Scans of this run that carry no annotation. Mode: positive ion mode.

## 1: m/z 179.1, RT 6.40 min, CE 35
61.0:9 61.9:38 63.0:24 117.1:12 133.2:14 135.0:82 136.0:100 161.1:52

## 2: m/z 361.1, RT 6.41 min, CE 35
137.0:6 181.0:100

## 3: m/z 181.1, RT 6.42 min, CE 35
62.0:7 63.0:32 136.1:34 137.0:100

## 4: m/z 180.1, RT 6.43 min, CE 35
62.0:19 62.9:20 136.0:100 137.0:35

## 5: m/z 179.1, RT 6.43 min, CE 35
61.0:8 62.0:31 63.0:26 117.1:23 133.1:23 135.0:82 135.9:100 161.1:83

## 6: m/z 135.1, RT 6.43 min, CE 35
89.0:100 117.0:11

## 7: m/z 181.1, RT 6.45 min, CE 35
62.0:7 63.0:33 136.0:32 137.0:100

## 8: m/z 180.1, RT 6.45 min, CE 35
62.0:18 63.0:20 136.0:100 137.0:36

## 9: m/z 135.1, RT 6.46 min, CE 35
89.0:100 117.0:11

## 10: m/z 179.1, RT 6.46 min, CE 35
60.9:8 61.9:29 63.1:29 71.0:5 117.1:25 133.1:22 135.0:80 136.1:100 151.1:4 161.1:100

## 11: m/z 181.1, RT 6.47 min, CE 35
62.0:6 63.0:32 136.0:30 137.0:100

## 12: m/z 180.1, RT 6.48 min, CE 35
61.9:19 63.0:19 136.0:100 137.0:35

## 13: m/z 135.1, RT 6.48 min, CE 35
89.0:100 116.9:11

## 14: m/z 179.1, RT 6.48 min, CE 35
61.0:5 62.0:25 62.9:26 117.1:27 133.1:27 135.0:54 136.0:66 151.1:4 161.0:100

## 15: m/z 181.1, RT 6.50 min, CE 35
62.0:6 62.9:31 136.0:33 137.1:100

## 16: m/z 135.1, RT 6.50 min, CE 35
89.0:100 117.0:13

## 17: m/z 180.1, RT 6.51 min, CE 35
61.9:19 62.9:21 136.0:100 137.0:36 162.1:5

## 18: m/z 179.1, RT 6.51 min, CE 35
62.0:16 63.0:26 71.0:5 117.1:27 133.1:21 135.0:49 135.9:51 151.1:4 161.1:100

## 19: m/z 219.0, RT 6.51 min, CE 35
100.9:100 157.0:18 201.0:5

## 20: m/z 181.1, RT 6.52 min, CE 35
61.9:6 62.9:31 136.0:30 137.0:100

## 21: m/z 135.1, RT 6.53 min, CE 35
89.0:100 117.0:13

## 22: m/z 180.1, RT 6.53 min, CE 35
61.9:22 63.0:20 136.0:100 137.1:35 162.1:6

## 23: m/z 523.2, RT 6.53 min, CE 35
181.0:100

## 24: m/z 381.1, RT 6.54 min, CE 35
201.1:100 202.1:16 203.2:16 219.1:61 263.1:5 321.1:4 337.1:10 363.1:21

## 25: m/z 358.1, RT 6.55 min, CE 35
180.1:7 198.2:5 276.8:5 288.9:15 307.0:11 324.1:11 324.9:100 342.9:82

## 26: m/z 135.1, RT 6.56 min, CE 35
89.0:100 117.0:14

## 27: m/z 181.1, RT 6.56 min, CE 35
62.9:27 137.0:100

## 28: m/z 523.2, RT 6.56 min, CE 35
180.1:10 181.1:100

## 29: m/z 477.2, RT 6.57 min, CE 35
135.1:100 297.0:13 315.0:6

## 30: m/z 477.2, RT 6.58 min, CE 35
135.0:100 296.7:10 315.0:8

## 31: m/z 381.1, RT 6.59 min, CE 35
201.1:100 219.1:65 337.3:4

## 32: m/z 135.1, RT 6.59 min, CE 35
89.0:100 117.0:13

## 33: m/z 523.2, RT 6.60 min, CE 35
180.0:10 181.1:100

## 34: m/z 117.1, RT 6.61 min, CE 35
71.0:100 99.1:5

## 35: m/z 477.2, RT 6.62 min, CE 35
135.0:100 296.5:7 297.2:9 314.9:13

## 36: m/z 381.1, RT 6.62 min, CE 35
180.1:5 201.0:100 219.1:67 236.9:4

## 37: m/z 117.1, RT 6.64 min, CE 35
71.0:100 99.0:4

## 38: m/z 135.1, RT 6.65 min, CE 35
75.0:46 89.0:100 103.1:16 117.0:28

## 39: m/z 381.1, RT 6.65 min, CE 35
179.2:8 201.1:98 219.0:100 247.3:5 288.1:5 363.1:19

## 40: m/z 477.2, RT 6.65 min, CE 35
135.0:100 296.4:5 297.2:12 314.8:12

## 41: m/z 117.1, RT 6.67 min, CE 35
71.0:100 99.0:6

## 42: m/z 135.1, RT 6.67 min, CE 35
74.9:70 89.0:100 103.0:27 117.0:36

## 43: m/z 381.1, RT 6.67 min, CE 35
180.1:18 201.1:100 219.1:92 336.8:7 345.0:7 363.1:16

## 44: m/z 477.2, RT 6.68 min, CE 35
135.0:100 297.1:11 314.8:7 459.3:5

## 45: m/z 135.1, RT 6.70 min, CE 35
75.0:62 89.0:100 103.0:22 117.1:33

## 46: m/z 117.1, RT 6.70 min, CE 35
71.0:100 88.9:8 99.0:12

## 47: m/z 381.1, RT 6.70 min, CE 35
180.0:30 201.1:100 202.1:5 203.2:5 219.0:90 236.9:6 281.1:4 335.3:6 336.8:17 362.2:11 363.3:23

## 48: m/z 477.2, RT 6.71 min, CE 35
135.1:100 163.1:4 296.9:14 314.8:12 459.1:5

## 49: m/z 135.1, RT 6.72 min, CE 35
74.0:9 75.0:47 88.0:23 89.0:100 103.0:18 116.0:6 117.0:28

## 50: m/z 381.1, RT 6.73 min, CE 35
135.1:5 180.2:7 201.1:100 219.1:80 237.1:7 247.1:5 261.2:6 307.0:7 319.2:7 320.5:17 336.9:9 345.1:6 362.3:12 363.2:21

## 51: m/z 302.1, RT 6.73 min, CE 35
123.0:24 284.8:100

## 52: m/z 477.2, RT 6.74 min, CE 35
135.1:100 163.1:5 296.2:5 297.1:12 314.7:15 335.0:9 347.2:4 459.0:10

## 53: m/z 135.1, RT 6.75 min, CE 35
75.0:19 88.0:24 89.0:100 103.0:8 116.1:5 117.0:21

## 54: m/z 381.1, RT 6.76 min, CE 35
157.0:12 200.3:13 201.1:100 202.1:9 219.1:99 247.3:15 261.1:9 305.0:8 307.0:7 316.9:7 325.3:8 337.1:16 362.5:14 363.3:70

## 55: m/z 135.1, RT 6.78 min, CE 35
75.1:12 89.0:100 103.1:5 116.9:17

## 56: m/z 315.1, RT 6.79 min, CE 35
117.0:14 135.0:33 138.1:8 153.0:100 181.1:77 269.2:4 296.4:7 297.2:18

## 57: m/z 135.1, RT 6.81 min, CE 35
75.0:9 89.0:100 117.0:13

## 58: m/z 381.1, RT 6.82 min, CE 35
157.1:26 201.1:85 202.0:19 219.1:97 247.1:20 251.2:13 275.0:14 306.9:11 319.2:16 321.1:14 334.9:18 337.2:27 339.7:13 363.1:100

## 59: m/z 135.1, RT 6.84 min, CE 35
75.1:7 87.9:6 89.0:100 117.1:13

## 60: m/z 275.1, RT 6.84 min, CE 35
94.1:7 138.0:100 152.1:37 231.2:10

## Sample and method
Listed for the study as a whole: Medicago truncatula, blank sample
Mass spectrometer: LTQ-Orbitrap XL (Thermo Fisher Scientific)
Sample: cultivar: Jemalong A17; tissue: shoot; organism: Medicago truncatula; treatment: 15N-labeled
Project: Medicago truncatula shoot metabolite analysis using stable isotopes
